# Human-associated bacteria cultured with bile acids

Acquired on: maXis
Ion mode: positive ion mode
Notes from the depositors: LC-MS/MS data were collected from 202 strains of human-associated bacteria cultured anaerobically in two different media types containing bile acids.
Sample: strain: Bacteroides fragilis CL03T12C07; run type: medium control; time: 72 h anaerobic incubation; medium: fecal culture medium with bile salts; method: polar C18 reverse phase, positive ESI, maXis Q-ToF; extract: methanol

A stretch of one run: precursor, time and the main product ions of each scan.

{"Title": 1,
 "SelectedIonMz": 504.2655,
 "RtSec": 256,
 "mz": [86.098,149.095,155.083,171.031,179.002,192.881,255.117,264.922,293.958,318.959,322.935,357.160,382.995,402.944,424.270,428.510,455.691,468.198,479.236,481.272,486.259,504.263],
 "ab": [9,5,7,9,6,10,6,7,4,6,5,6,5,5,9,6,6,5,5,4,26,100]}

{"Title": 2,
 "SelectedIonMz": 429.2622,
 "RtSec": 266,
 "mz": [90.977,111.048,140.070,174.068,204.058,211.059,214.917,216.150,216.897,242.042,249.084,265.158,266.876,274.875,279.992,300.205,302.893,343.989,362.935,371.261,404.871,429.265],
 "ab": [20,12,12,17,9,7,16,8,7,16,8,10,7,9,12,8,8,11,8,7,8,100]}

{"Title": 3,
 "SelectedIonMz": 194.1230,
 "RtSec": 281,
 "mz": [100.079,107.049,127.088,135.044,166.909,194.120],
 "ab": [8,68,10,100,5,15]}

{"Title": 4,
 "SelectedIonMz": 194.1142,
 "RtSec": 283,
 "mz": [85.947,107.049,108.054,135.044,136.044,149.075,149.984,194.118],
 "ab": [4,65,13,100,6,8,6,5]}

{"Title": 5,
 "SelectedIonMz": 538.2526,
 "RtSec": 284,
 "mz": [148.968,159.062,160.967,195.021,198.937,203.007,204.915,260.965,263.174,299.994,314.805,369.348,380.992,391.112,428.042,432.792,444.206,459.159,488.827,520.250,520.339,538.251],
 "ab": [7,13,9,12,10,9,8,10,11,10,9,15,8,8,9,16,11,8,9,11,12,100]}

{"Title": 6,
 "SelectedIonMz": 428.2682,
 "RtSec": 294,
 "mz": [199.149,213.164,245.152,337.254,355.263,356.267,357.267,373.275,411.219],
 "ab": [3,3,5,4,100,30,4,5,6]}

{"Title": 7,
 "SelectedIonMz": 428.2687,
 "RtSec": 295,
 "mz": [147.117,199.150,245.154,337.253,355.263,356.267,373.271,411.221],
 "ab": [3,3,3,4,100,27,6,4]}

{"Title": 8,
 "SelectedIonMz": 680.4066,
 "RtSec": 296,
 "mz": [167.104,213.166,217.135,247.172,355.265,356.268,373.271,374.279,428.267,428.767,431.280,437.274,447.245,456.751,465.254,487.234,616.040,624.408,632.403,632.918,651.393,651.888],
 "ab": [5,5,5,7,100,18,39,10,8,5,12,11,7,7,18,6,5,5,6,9,9,8]}

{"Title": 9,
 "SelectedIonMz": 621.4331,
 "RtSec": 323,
 "mz": [125.993,204.970,248.983,290.924,311.949,331.959,351.964,353.950,354.951,391.976,393.970,413.977,415.968,455.984,457.983,475.988,477.992,478.976,496.005,540.006,541.019,558.016],
 "ab": [9,5,6,11,7,11,12,5,6,9,36,17,22,20,11,22,34,8,7,100,12,45]}

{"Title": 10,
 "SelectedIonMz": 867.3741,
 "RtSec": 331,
 "mz": [86.098,116.072,128.953,129.065,211.145,217.131,281.136,314.205,437.184,448.277,453.165,454.172,455.170,473.059,475.181,480.765,530.270,601.255,604.338,646.011,713.368,763.406],
 "ab": [17,10,10,15,12,14,11,12,22,12,100,24,18,11,10,11,10,11,10,11,12,10]}

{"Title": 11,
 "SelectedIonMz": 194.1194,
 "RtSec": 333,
 "mz": [77.036,79.054,92.058,107.051,113.962,121.032,135.043,136.045,148.035,150.090,165.103,192.119],
 "ab": [6,6,8,35,5,6,100,10,5,6,6,6]}

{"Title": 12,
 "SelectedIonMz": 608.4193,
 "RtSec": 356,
 "mz": [195.139,339.266,357.279,358.283,359.286,403.270,412.276,421.282,431.247,449.256,450.259,467.268,608.418],
 "ab": [3,5,100,36,3,4,6,3,14,23,7,12,6]}

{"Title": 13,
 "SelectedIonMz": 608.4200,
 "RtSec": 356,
 "mz": [135.118,195.137,339.270,357.280,358.283,359.284,431.247,432.253,449.258,450.259,467.267,468.272],
 "ab": [4,5,5,100,28,5,18,3,24,7,14,3]}

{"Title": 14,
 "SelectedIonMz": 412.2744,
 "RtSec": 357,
 "mz": [95.087,107.085,123.078,135.116,147.114,149.131,161.132,163.148,175.151,195.136,207.134,215.181,221.154,229.198,247.175,249.184,321.264,339.269,357.280,358.283,395.229,396.232],
 "ab": [3,4,3,8,3,5,4,4,11,6,5,11,6,6,9,4,4,7,100,15,14,4]}

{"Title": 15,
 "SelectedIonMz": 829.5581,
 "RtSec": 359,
 "mz": [357.279,415.280,416.295,433.292,437.195,437.265,438.200,438.269,439.198,439.269,455.271,757.520,758.507,829.557],
 "ab": [4,15,6,4,37,100,10,25,5,7,3,4,6,25]}

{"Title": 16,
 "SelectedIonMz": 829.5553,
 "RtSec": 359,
 "mz": [357.279,415.283,416.284,437.197,437.265,438.192,438.268,439.266,757.510,829.547],
 "ab": [8,11,5,28,100,8,27,5,6,8]}

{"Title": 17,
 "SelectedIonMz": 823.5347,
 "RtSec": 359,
 "mz": [176.085,184.073,357.268,415.295,429.237,431.251,433.238,437.196,437.267,449.258,450.262,467.204,467.270,544.334,591.377,600.395,618.394,627.397,627.898,628.389,786.428,823.541],
 "ab": [6,9,8,18,8,31,6,15,67,38,18,8,50,6,11,6,11,19,20,6,7,100]}

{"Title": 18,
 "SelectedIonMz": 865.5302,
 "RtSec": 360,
 "mz": [80.949,120.083,128.112,198.092,337.276,357.267,434.297,437.264,438.266,473.183,473.235,474.240,475.242,503.292,555.223,613.335,775.146,801.215,823.504,825.556,862.448,862.516],
 "ab": [13,6,8,7,7,10,7,30,7,10,100,16,48,7,7,7,8,6,12,7,6,7]}

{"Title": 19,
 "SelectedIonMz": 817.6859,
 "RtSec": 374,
 "mz": [140.070,148.035,158.964,184.049,184.074,185.077,264.930,272.049,321.866,354.828,358.896,412.808,419.967,420.917,464.876,482.790,482.996,530.710,671.897,759.220,791.987,817.677],
 "ab": [7,8,22,7,100,32,16,7,7,6,8,7,8,8,10,12,7,9,9,7,7,11]}

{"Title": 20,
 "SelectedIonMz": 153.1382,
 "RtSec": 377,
 "mz": [96.082,98.060,103.053,105.070,125.110,153.140],
 "ab": [18,6,8,9,6,100]}

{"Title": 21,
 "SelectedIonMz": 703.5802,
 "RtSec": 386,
 "mz": [76.946,135.003,158.961,179.067,184.074,185.071,185.087,226.953,282.276,294.954,295.959,298.118,347.783,362.931,367.370,411.722,432.841,565.550,644.010,656.584,660.963,701.388],
 "ab": [4,4,12,4,100,5,5,21,4,7,4,3,4,4,5,4,5,4,4,5,3,5]}

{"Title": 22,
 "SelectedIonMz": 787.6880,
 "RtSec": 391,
 "mz": [125.001,147.989,164.933,166.933,175.097,184.074,185.074,200.955,200.974,224.886,242.928,264.272,310.927,348.799,378.914,506.272,526.791,562.112,579.516,667.078,729.548,782.645],
 "ab": [6,6,5,4,5,100,16,5,5,4,4,4,15,4,10,4,4,5,4,5,4,4]}

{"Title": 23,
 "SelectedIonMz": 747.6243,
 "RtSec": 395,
 "mz": [90.978,111.116,168.063,184.073,184.890,185.078,186.084,200.953,226.954,254.919,264.269,268.946,336.933,374.098,384.872,404.846,405.837,435.360,603.540,605.559,605.590,647.667],
 "ab": [10,12,10,100,15,15,12,50,21,10,13,15,20,14,11,10,10,10,15,10,13,10]}

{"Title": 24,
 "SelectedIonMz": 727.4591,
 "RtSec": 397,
 "mz": [85.099,86.098,95.088,125.004,146.983,184.073,200.951,252.273,252.877,253.880,264.935,358.162,360.327,384.215,456.949,487.403,524.829,542.488,543.493,666.485,723.479,727.450],
 "ab": [12,10,10,13,14,100,10,11,28,13,11,11,10,13,16,11,16,25,29,24,17,17]}

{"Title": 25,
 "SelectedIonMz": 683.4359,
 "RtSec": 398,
 "mz": [85.101,90.977,107.968,128.955,184.071,184.887,263.198,279.181,300.018,321.145,336.930,342.814,343.145,359.034,468.904,493.175,570.199,605.469,613.356,651.158,656.993,683.435],
 "ab": [9,9,11,10,20,11,8,12,10,9,11,11,9,12,12,11,14,10,11,8,12,100]}

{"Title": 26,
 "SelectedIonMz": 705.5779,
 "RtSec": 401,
 "mz": [86.096,90.975,97.105,158.965,184.074,185.077,197.234,226.950,468.368],
 "ab": [8,5,4,5,100,10,3,29,4]}

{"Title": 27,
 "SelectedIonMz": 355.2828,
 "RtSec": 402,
 "mz": [78.987,85.102,95.087,96.994,101.043,108.090,115.058,121.098,125.001,133.103,135.043,145.100,149.064,149.131,158.107,167.103,184.889,203.160,216.184,249.195,326.062,355.281],
 "ab": [13,14,14,13,14,9,24,11,9,13,11,10,10,8,10,13,11,7,10,9,9,100]}

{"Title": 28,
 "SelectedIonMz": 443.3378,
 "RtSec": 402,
 "mz": [128.951,158.960,170.091,184.887,211.129,258.954,259.062,331.113,366.980,379.036,379.248,388.126,424.341,443.332],
 "ab": [14,10,10,9,11,7,7,8,9,7,11,7,8,100]}

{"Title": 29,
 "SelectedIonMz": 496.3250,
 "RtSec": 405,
 "mz": [83.061,90.978,91.020,136.984,153.091,157.084,158.964,184.895,185.894,226.950,227.954,247.164,371.812,428.750,433.322,437.127,442.463,447.239,476.481,493.223,494.317,496.325],
 "ab": [19,77,11,11,9,8,100,18,8,53,9,10,19,15,12,8,9,9,8,23,10,32]}

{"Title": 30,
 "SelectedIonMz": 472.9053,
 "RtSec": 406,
 "mz": [90.976,162.129,184.891,184.973,200.952,202.949,226.879,231.172,310.023,330.168,335.182,337.919,345.139,372.182,396.362,411.139,415.279,425.324,437.207,453.366,455.055,471.266],
 "ab": [9,10,7,7,100,6,14,9,6,6,9,7,12,13,8,8,12,8,6,9,9,6]}

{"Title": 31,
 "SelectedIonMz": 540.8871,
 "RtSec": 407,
 "mz": [90.976,121.027,187.018,193.198,200.950,201.954,226.875,241.125,252.268,256.263,257.292,258.290,264.266,265.276,268.133,283.262,284.301,301.059,311.289,332.142,336.940,538.346],
 "ab": [8,7,9,8,100,10,19,7,16,56,10,10,37,14,7,22,22,7,8,12,12,7]}

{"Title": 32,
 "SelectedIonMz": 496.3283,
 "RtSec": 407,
 "mz": [83.060,90.977,158.964,163.152,172.987,175.959,207.146,226.952,235.130,244.884,283.230,304.098,326.915,346.783,356.150,357.206,359.311,397.209,406.325,455.252,494.255,496.326],
 "ab": [8,83,100,6,10,8,10,62,12,8,6,6,6,7,7,10,6,7,8,9,9,65]}

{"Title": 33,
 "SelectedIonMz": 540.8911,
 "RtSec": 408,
 "mz": [81.069,90.982,124.086,129.958,149.130,158.966,184.886,200.952,212.236,226.952,256.259,257.267,264.267,265.273,283.280,294.859,309.273,311.298,360.850,362.844,473.292,539.271],
 "ab": [4,5,4,5,4,5,7,100,4,6,11,4,34,7,5,9,5,7,4,5,4,4]}

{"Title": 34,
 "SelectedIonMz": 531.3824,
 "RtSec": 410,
 "mz": [83.063,90.976,111.044,129.987,150.877,151.022,158.962,170.939,174.949,179.109,192.923,200.955,226.961,242.255,282.281,283.262,312.309,336.255,345.157,362.332,394.220,531.390],
 "ab": [5,8,5,4,4,5,8,4,5,4,6,8,6,4,4,16,6,5,4,4,4,100]}

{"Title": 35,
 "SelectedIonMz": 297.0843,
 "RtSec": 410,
 "mz": [80.947,90.978,109.099,111.066,145.103,158.099,158.963,166.987,179.070,184.889,209.012,222.118,240.124,281.047,283.037,283.145,295.150],
 "ab": [7,100,10,11,7,7,19,9,9,59,6,8,6,25,16,4,5]}

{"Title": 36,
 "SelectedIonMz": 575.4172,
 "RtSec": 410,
 "mz": [128.959,131.972,158.967,166.089,179.151,184.888,194.081,200.955,203.146,231.139,320.273,322.883,326.830,331.138,337.922,379.131,410.879,442.910,466.256,499.319,573.570,575.410],
 "ab": [6,6,8,6,10,8,6,12,6,5,5,6,4,5,5,5,6,6,8,7,8,100]}

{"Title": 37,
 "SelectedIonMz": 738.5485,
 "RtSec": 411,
 "mz": [120.966,169.117,184.073,185.079,187.079,200.949,226.952,265.935,294.873,332.920,352.839,383.309,441.232,533.002,599.193,599.507,680.492,691.502,722.927,735.489,735.669,738.551],
 "ab": [6,8,100,9,6,15,13,10,6,7,6,11,6,6,6,10,8,13,6,10,7,93]}

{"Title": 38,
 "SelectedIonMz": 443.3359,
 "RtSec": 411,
 "mz": [106.950,128.957,149.041,159.080,167.056,187.058,213.167,243.065,259.086,271.151,325.218,377.233,377.259,409.220,415.406,440.959,441.241,441.293,443.334],
 "ab": [6,11,9,8,6,9,8,9,7,8,4,4,10,6,6,10,7,10,100]}

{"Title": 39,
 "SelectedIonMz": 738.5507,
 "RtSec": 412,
 "mz": [90.977,128.953,158.962,184.074,184.890,185.076,200.946,216.919,226.948,264.924,363.172,371.161,412.746,484.324,485.347,556.518,569.383,690.481,718.158,735.489,736.493,738.552],
 "ab": [4,4,4,64,3,7,4,3,9,6,3,4,3,5,3,4,3,3,4,5,10,100]}

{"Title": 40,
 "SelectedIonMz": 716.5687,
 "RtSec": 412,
 "mz": [121.029,127.048,158.964,174.953,184.073,226.958,242.945,252.272,255.262,264.269,265.274,266.275,273.260,282.284,310.933,378.920,461.312,507.493,518.492,519.503,536.510,577.523],
 "ab": [5,5,7,16,31,6,8,21,6,100,10,5,6,6,13,7,6,5,23,5,12,7]}

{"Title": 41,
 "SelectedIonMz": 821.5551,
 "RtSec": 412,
 "mz": [86.096,125.003,158.961,174.955,184.074,185.073,200.948,226.948,243.939,294.937,343.228,821.552],
 "ab": [5,5,4,4,100,10,4,4,3,4,3,16]}

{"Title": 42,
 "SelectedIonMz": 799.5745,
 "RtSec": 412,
 "mz": [184.074,200.952,216.936,226.955,258.922,320.868,336.929,343.868,355.176,355.226,355.260,356.271,357.272,373.275,388.857,404.172,456.835,490.863,540.888,546.200,601.996,765.571],
 "ab": [100,7,6,6,7,20,6,8,6,6,43,12,6,7,17,7,11,6,6,6,6,6]}

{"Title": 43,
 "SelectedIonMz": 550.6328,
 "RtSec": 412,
 "mz": [128.954,138.099,167.108,202.900,214.017,221.221,236.244,252.271,264.267,282.283,298.346,299.192,315.152,347.191,348.959,413.268,417.390,485.118,532.322,547.916,548.614,550.626],
 "ab": [8,6,10,9,12,8,9,12,18,7,12,6,10,7,11,6,10,9,7,6,7,100]}

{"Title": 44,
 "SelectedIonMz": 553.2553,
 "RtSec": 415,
 "mz": [176.998,185.893,210.141,217.082,224.871,237.991,252.273,277.217,298.343,312.272,312.306,347.187,419.179,420.181,436.985,447.003,550.550,550.630,551.358,551.441,551.627,553.256],
 "ab": [3,3,4,3,3,4,7,4,3,5,4,3,10,4,4,4,7,57,4,4,28,100]}

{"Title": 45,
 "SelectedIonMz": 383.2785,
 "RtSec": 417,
 "mz": [127.087,128.953,134.991,184.073,185.883,242.099,252.880,267.100,320.116,325.173,343.122,362.212,381.151,381.187,381.230,383.276],
 "ab": [3,10,5,4,4,4,5,5,5,5,4,4,3,5,5,100]}

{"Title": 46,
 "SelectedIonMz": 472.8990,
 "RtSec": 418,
 "mz": [98.058,134.025,137.133,141.988,149.058,158.964,166.082,174.954,184.896,200.953,213.126,217.025,230.898,254.235,268.192,279.118,311.313,429.278,432.296,433.265,454.257,471.329],
 "ab": [6,9,6,6,7,6,17,6,6,71,7,7,7,6,11,7,7,7,8,9,7,100]}

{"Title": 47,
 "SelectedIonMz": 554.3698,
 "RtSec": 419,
 "mz": [158.964,216.922,226.957,232.925,253.278,255.253,264.268,274.949,282.273,284.815,285.269,299.299,336.926,506.488,518.848,550.629,551.362,551.633,552.361,552.558,552.631,554.369],
 "ab": [26,8,20,7,10,7,33,9,11,6,6,6,9,6,7,18,9,58,10,7,19,100]}

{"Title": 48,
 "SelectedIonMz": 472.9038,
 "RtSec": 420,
 "mz": [113.067,135.002,158.960,184.889,190.024,200.954,202.999,205.049,211.131,280.129,334.989,353.211,405.251,406.340,420.227,470.332,471.336],
 "ab": [5,14,15,7,10,100,10,7,10,6,12,7,10,11,11,5,41]}

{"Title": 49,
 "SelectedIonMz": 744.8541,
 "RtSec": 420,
 "mz": [85.100,90.978,144.077,184.072,185.079,200.952,209.077,226.953,313.291,336.928,337.922,346.201,402.919,404.909,472.904,499.149,603.534,605.549,666.486,673.633,741.564,742.471],
 "ab": [6,10,5,14,7,100,6,16,4,45,6,4,5,18,14,6,9,4,4,6,5,6]}
